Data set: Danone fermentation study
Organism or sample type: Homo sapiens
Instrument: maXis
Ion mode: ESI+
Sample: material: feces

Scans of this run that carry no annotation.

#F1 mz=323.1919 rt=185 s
strong (>30%): 321.165 305.187 230.074 168.103
medium (5-30%): 321.125 307.210 306.184 304.187 245.164 215.025 181.039 180.098 179.004 169.106 162.090 137.063 108.082 105.070

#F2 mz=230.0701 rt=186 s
strong (>30%): 230.070 105.033
medium (5-30%): 225.064 215.022 212.100 207.053 197.012 181.038 179.001 163.028 160.991 150.063 149.059
weak (<5%): 198.015 145.018 117.000 106.036 95.050

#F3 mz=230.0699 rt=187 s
strong (>30%): 230.070 105.033
medium (5-30%): 225.064 215.022 207.055 197.012 181.037 179.002 160.991 150.062 149.058 106.035
weak (<5%): 212.100 198.014 163.028 145.017 118.999 77.039

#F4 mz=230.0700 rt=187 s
strong (>30%): 230.070 105.032
medium (5-30%): 225.063 215.023 207.053 197.012 179.002 163.026 160.989 150.062 149.060 106.034
weak (<5%): 216.026 212.100 181.039 119.003 95.049 77.036

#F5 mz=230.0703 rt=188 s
strong (>30%): 230.071 105.034
medium (5-30%): 215.023 197.011 181.038 179.001 163.030 160.993 150.063 149.059 106.036
weak (<5%): 225.066 212.095 207.057 182.045 161.996 95.046 77.036

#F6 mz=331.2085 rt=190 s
strong (>30%): 331.209 149.059
medium (5-30%): 105.033
weak (<5%): 329.190 329.161 301.113 267.062 255.156 245.108 233.118 230.109 230.076 211.043 184.118 179.003 171.073 150.065 146.102

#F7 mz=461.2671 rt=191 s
strong (>30%): 251.163 233.078 221.139 177.112 133.086 89.058
medium (5-30%): 461.269 252.166 249.140 243.152 234.081 232.129 210.115 199.123 188.106 166.090 155.101 144.074

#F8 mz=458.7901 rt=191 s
strong (>30%): 251.161 233.084 177.111 133.085 89.058
medium (5-30%): 457.231 450.268 265.163 254.144 249.150 247.057 221.140 210.114 199.125 188.103 166.089 155.101 144.073

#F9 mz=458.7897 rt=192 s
strong (>30%): 251.161 233.079 133.085 89.059
medium (5-30%): 457.240 457.147 456.250 247.057 234.082 221.138 188.101 181.046 177.115 166.090 155.101 144.075 134.089 102.066

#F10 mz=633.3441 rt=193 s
strong (>30%): 633.339 630.334
medium (5-30%): 631.336 631.308 630.831 630.272 623.854 622.848 622.351 437.232 393.205 344.172 343.163 217.101 207.052 133.086 89.059
weak (<5%): 623.363

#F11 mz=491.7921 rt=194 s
strong (>30%): 483.286 232.131 210.116 188.102 177.113 166.092 133.085 89.058
medium (5-30%): 490.229 484.283 483.781 472.290 285.071 276.153 254.141 233.080 144.078 134.091

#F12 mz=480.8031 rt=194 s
strong (>30%): 177.113 166.089 133.086 89.059
medium (5-30%): 479.252 265.166 243.152 222.137 221.140 210.115 199.128 188.103 178.119 175.099 146.093 144.078 102.067 80.054

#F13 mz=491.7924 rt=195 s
strong (>30%): 483.788 483.284 210.118 188.100 177.110 166.091 133.083 89.059
medium (5-30%): 489.293 484.290 461.774 459.511 313.134 232.124 221.135 181.052 181.021 133.012

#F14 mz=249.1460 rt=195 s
strong (>30%): 249.145
medium (5-30%): 241.968 215.019 210.998 207.105 194.092 124.108
weak (<5%): 230.147 187.077 179.018 154.056 145.078 143.039 133.102 133.017 124.074 107.849 93.067

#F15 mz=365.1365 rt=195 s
strong (>30%): 365.136
weak (<5%): 363.211 363.151 355.672 301.171 293.137 285.065 251.121 243.098 228.105 215.023 211.086 204.107 197.081 197.008 149.059 129.100 99.083

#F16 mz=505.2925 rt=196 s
strong (>30%): 177.108 133.086 89.058
medium (5-30%): 505.296 307.143 254.140 243.152 232.130 221.137 210.115 199.125 188.105 175.096 166.088 164.104 144.076 131.069 87.043

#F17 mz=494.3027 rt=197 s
strong (>30%): 474.356 177.113 133.087 89.059
medium (5-30%): 475.356 243.150 221.139 219.132 199.127 168.104 155.098 131.073 124.080 121.067 111.072 102.067 87.047 80.054

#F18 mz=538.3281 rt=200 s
strong (>30%): 177.112 133.085 89.059
medium (5-30%): 535.247 325.127 265.160 243.149 239.142 221.138 199.122 180.100 155.097 144.077 124.082 102.066 90.063 87.044 80.053

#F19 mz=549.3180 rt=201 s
strong (>30%): 337.106 133.086 89.060
medium (5-30%): 549.317 338.111 298.170 283.175 276.156 233.079 232.128 221.138 210.116 199.124 188.104 177.113 166.089 87.042
weak (<5%): 144.075

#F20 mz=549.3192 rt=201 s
strong (>30%): 338.107 337.104 133.085 89.058
medium (5-30%): 549.318 547.286 254.142 243.154 233.078 232.125 221.139 210.116 199.122 188.102 177.111 166.089 144.078 87.044

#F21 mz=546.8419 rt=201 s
strong (>30%): 337.106 89.058
medium (5-30%): 546.841 545.279 338.107 233.080 221.142 210.115 188.103 180.101 177.112 166.093 144.075 133.085
weak (<5%): 339.091 283.172 243.154 233.055

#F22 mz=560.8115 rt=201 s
strong (>30%): 560.812
medium (5-30%): 558.834 558.327 557.815 549.315 543.292 351.173 337.104 232.132 226.090 188.108 180.100 177.112 175.093 166.094 144.079 133.084 89.059

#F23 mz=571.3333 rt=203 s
strong (>30%): 177.112 133.085 89.059
medium (5-30%): 571.340 569.327 568.863 365.139 309.192 276.156 254.144 221.139 210.117 199.127 188.101 166.090 155.099 144.077 87.043

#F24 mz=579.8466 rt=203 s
strong (>30%): 579.843 571.334 133.085 89.060
medium (5-30%): 577.871 572.337 571.840 569.354 568.858 365.134 349.183 276.156 267.157 232.125 210.116 188.099 177.107 166.091

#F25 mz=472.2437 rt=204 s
strong (>30%): 472.245 347.160 303.171 180.101
medium (5-30%): 469.312 348.163 346.129 304.173 261.104 249.143 181.110 168.066
weak (<5%): 470.323 470.185 303.137 189.077 156.077 110.070

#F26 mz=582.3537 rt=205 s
strong (>30%): 221.139 199.125 177.113 133.085 89.059
medium (5-30%): 580.354 580.304 267.157 243.157 180.099 175.093 155.100 146.094 131.069 124.080 102.067 87.043 80.055

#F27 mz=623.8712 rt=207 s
strong (>30%): 623.876 622.027 593.333 469.249 468.250 89.058
medium (5-30%): 621.894 615.864 615.353 612.876 594.336 344.173 343.158 337.107 301.153 188.103 144.076 133.086

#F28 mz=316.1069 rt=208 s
strong (>30%): 149.059
medium (5-30%): 316.107 150.063 105.033
weak (<5%): 291.037 286.063 250.084 185.041 151.067 99.045

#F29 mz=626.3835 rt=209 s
strong (>30%): 468.251 265.166 243.155 221.138 177.111 155.101 133.085 89.059
medium (5-30%): 624.044 623.223 593.326 344.174 334.144 301.158 199.127 124.081 102.070 80.053

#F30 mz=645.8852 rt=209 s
strong (>30%): 645.889 637.874 634.896 337.107 133.084 89.058
medium (5-30%): 644.254 643.914 643.416 638.385 637.382 635.406 342.201 181.050 180.101 177.111 149.064 144.079

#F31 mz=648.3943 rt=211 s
strong (>30%): 337.105
medium (5-30%): 338.109 221.136 133.085 124.083 89.060 80.052
weak (<5%): 648.402 646.349 494.804 488.800 419.210 335.176 199.126 177.109 168.103 149.059 131.074

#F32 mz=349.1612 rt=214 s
strong (>30%): 349.162
weak (<5%): 347.178 347.155 347.104 331.203 305.161 303.130 263.093 227.197 224.075 223.116 222.115 209.120 205.090 173.126 173.051 107.050 105.032

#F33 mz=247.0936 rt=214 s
strong (>30%): 247.092
medium (5-30%): 245.066 236.105 230.100 211.039 211.009 202.079 187.052 185.086 179.039 175.143 169.805 161.046 153.088 107.048
weak (<5%): 197.011

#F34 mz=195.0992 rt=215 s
strong (>30%): 195.102
medium (5-30%): 190.992 177.140 173.014 167.107 159.121 144.093 135.037 134.104 133.085 109.046 107.089
weak (<5%): 165.008 136.929 135.115 116.970

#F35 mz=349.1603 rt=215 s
strong (>30%): 349.161
medium (5-30%): 347.223 347.178 233.075 180.102 135.117
weak (<5%): 331.236 300.690 291.167 254.206 253.189 211.127 210.121 199.145 193.086 155.042 123.081 95.081

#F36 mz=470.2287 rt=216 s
strong (>30%): 470.229 345.145
medium (5-30%): 468.285 468.263 467.254 453.226 427.206 385.666 352.164 346.145 267.116 261.106 233.077 213.103 180.101 177.108 155.096 127.091

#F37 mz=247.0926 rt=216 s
strong (>30%): 247.096
medium (5-30%): 245.141 245.110 236.111 230.083 211.130 183.035 179.087 175.998 175.078 160.994 145.100 121.028 118.044 105.041 105.007 104.050 98.093

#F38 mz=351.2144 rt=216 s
strong (>30%): 351.214
medium (5-30%): 349.199 349.159
weak (<5%): 349.291 333.193 308.194 299.116 273.121 243.086 151.089 148.082 136.093 123.079 115.062 110.067 105.037 101.060 99.079

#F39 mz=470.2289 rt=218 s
strong (>30%): 470.224 345.145
medium (5-30%): 346.150 317.145 225.098
weak (<5%): 468.290 452.266 351.167 345.089 327.127 287.141 285.124 227.119 210.116 199.115 194.119 180.102 89.059

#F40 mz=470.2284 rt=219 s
strong (>30%): 345.144
medium (5-30%): 468.287 468.192 370.102 346.146 327.144 318.155 277.111 266.115 233.078 213.099 185.109 180.107 178.087 174.087 163.075
weak (<5%): 343.156 143.107

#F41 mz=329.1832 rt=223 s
strong (>30%): 329.179 295.193 149.059
medium (5-30%): 327.235 318.106 309.207 291.203 273.189 244.069 239.122 238.041 230.060 209.116 185.073 126.080 125.062 105.033 97.099

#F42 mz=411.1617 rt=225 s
strong (>30%): 411.163
medium (5-30%): 409.259 409.223 408.764 392.258 392.219 391.262 370.104 351.148 291.121 225.117 207.113 203.071 181.096 149.097 149.058 131.089 91.056

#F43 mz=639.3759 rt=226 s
strong (>30%): 639.370 593.337 469.256 468.251 344.169
medium (5-30%): 637.351 637.304 637.230 594.315 591.315 399.071 345.178 343.167 337.093 303.174 301.157 177.113 166.085

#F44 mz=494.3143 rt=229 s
strong (>30%): 476.302 376.211 330.205 312.194 304.183
medium (5-30%): 494.313 477.308 474.247 377.218 313.181 301.152 277.215 255.119 232.119 185.062 182.077 177.128 89.062

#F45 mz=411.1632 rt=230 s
strong (>30%): 411.165
medium (5-30%): 409.295 409.259 409.163 372.199 351.145 311.150 261.114 254.139 245.136 240.160 231.075 169.089 149.135 149.068 133.110 91.075 79.052

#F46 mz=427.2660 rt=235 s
strong (>30%): 427.268 117.089
medium (5-30%): 425.266 386.187 310.112 307.150 295.086 269.132 258.099 244.144 227.138 190.093 180.091 175.134 163.073
weak (<5%): 425.305 409.316 367.712

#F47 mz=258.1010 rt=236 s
strong (>30%): 258.102 215.023 197.084 197.012 179.001
medium (5-30%): 240.132 209.066 206.090 164.079 163.074 160.989 117.089 105.033
weak (<5%): 239.122 216.027 198.017 191.060 106.034

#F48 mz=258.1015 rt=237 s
strong (>30%): 258.102 215.023 197.012
medium (5-30%): 209.068 206.087 197.083 191.060 179.001 164.079 163.075 160.990 105.033
weak (<5%): 233.032 216.028 198.012 145.070 117.092 106.034

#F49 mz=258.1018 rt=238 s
strong (>30%): 258.101 215.022 197.084 197.012
medium (5-30%): 216.029 209.066 206.089 191.060 179.001 164.078 163.075 160.988 145.070 117.092 105.032
weak (<5%): 240.129 198.016 106.034

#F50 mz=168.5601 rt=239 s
strong (>30%): 105.033
medium (5-30%): 166.055 157.049 155.005 133.011 123.085 115.004 106.037 86.061

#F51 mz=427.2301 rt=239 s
strong (>30%): 427.233
medium (5-30%): 425.212 418.251 401.750 371.286 311.120 310.120 297.167 273.149 267.066 258.102 241.109 236.150 211.172 197.010 179.000 143.100 121.099

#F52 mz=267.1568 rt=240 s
strong (>30%): 267.156
medium (5-30%): 265.149 256.144 197.007 189.165 186.112 183.106 105.032 75.962
weak (<5%): 259.145 251.197 247.084 220.129 196.042 182.127 179.889 153.117 81.031

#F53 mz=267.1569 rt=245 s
strong (>30%): 267.156
medium (5-30%): 248.203 207.139 143.101
weak (<5%): 249.214 248.135 245.057 195.060 194.108 189.096 175.839 167.010 165.138 164.060 163.111 136.070 113.933 97.061

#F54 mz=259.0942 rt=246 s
strong (>30%): 259.094
weak (<5%): 105.034

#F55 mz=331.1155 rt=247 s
strong (>30%): 331.119 149.059
medium (5-30%): 321.660 252.097 247.078 243.061 177.094 168.080 155.092 105.031
weak (<5%): 315.264 314.266 277.178 212.984 202.110 175.107 141.086 137.097

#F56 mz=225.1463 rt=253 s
strong (>30%): 225.145
medium (5-30%): 211.111 202.105 197.029 193.110 167.108 166.063 164.983 150.985 149.127 138.120 135.039 123.080 106.039 97.099 85.008 83.087 83.048

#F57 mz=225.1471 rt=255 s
strong (>30%): 225.147
medium (5-30%): 211.105 208.033 207.135 207.030 194.977 192.993 189.050 185.078 164.143 164.057 156.934 149.097 143.958 106.037
weak (<5%): 164.967 134.101 105.033

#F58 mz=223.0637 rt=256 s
strong (>30%): 223.065
medium (5-30%): 219.108 218.078 217.075 215.023 213.151 209.011 207.035 199.061 190.960 179.129 152.057 143.022 137.088 137.054 123.057 110.064 105.034

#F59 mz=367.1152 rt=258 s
strong (>30%): 367.119 365.136
weak (<5%): 365.234 365.092 349.204 327.075 307.157 275.963 228.984 219.108 211.059 193.059 189.056 155.106 147.080 147.053 135.094 126.099

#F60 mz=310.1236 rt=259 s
strong (>30%): 310.124 166.955 118.032 116.015 100.020
medium (5-30%): 293.213 279.082 254.062 223.020 197.997 184.969 167.960
weak (<5%): 255.069 205.118 117.016 95.087 84.043

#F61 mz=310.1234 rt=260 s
strong (>30%): 166.956 118.030 116.016
medium (5-30%): 310.123 279.076 254.061 223.019 197.999 184.965 168.953 167.959 100.020
weak (<5%): 293.209 292.202 275.200 265.255 241.035 195.115

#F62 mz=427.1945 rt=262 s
strong (>30%): 149.059
medium (5-30%): 425.283 425.249 425.116 355.668 314.080 293.098 285.070 275.127 247.115 197.010 193.083 159.065 141.055 125.095 121.099 117.088 97.063

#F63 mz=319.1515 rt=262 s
strong (>30%): 319.152
medium (5-30%): 285.062 276.157 273.016 272.086 264.081 263.158 240.082 225.996 212.108 197.115 190.023 155.110 151.061 124.991
weak (<5%): 153.088 102.063 96.086

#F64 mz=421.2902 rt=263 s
strong (>30%): 419.275 419.244 312.744 295.145 293.193 292.118 281.130 272.107 268.123 237.050 201.132 180.994 180.100 151.105 149.027 143.102 137.113 130.065

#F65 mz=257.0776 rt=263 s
strong (>30%): 257.079
medium (5-30%): 254.144 247.084 239.134 238.062 235.070 215.045 210.190 195.122 191.052 163.077 153.057 150.055 133.098 105.034 85.063 83.038
weak (<5%): 117.077

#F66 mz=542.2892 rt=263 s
strong (>30%): 542.291 162.112
medium (5-30%): 540.214 539.187 498.512 484.226 483.215 473.271 394.188 387.248 381.180 337.106 265.097 261.113 228.138 163.116 152.133 97.065

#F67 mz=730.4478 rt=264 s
strong (>30%): 730.454
medium (5-30%): 728.447 728.402 606.383 605.376 481.284 480.282 479.287 478.267 444.467 421.261 417.227 393.249 373.152 275.141 261.108 175.124 79.053

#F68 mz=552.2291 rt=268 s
strong (>30%): 529.214 511.202
medium (5-30%): 549.381 549.310 548.227 547.227 531.213 530.226 512.208 494.190 493.191 431.247 414.240 413.234 395.230 357.276 337.109 323.142

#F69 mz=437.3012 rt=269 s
strong (>30%): 437.296 435.269 321.217
medium (5-30%): 435.225 397.277 353.821 339.228 304.170 276.200 267.198 261.158 258.186 221.197 205.182 204.170 200.077 149.055 133.105

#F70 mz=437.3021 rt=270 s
strong (>30%): 435.273 435.224 276.193 267.206 192.142
medium (5-30%): 397.256 340.232 321.143 287.083 277.192 276.092 228.127 225.144 222.156 204.176 183.094 149.057 132.082

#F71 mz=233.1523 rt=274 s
strong (>30%): 233.151
medium (5-30%): 222.117 215.022 211.043 200.060 197.005 196.923 189.161 184.090 180.008 179.002 172.141 170.062 163.034 163.002 147.070 111.120 105.030

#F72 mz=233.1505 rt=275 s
strong (>30%): 233.152
medium (5-30%): 221.100 218.952 212.117 210.069 209.067 197.016 193.045 189.116 187.145 175.071 173.033 168.075 140.055 134.979 130.070 113.095 105.032

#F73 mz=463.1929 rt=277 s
strong (>30%): 463.192
medium (5-30%): 347.107
weak (<5%): 461.342 461.254 461.218 460.306 460.261 456.982 446.255 391.212 388.833 348.109 322.253 304.102 245.156 233.076 154.083 150.055

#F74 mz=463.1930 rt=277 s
strong (>30%): 463.195
medium (5-30%): 347.109
weak (<5%): 461.281 461.260 461.194 437.365 435.085 420.804 362.276 348.117 345.209 220.182 219.170 163.113 158.105 149.059 121.071 119.083
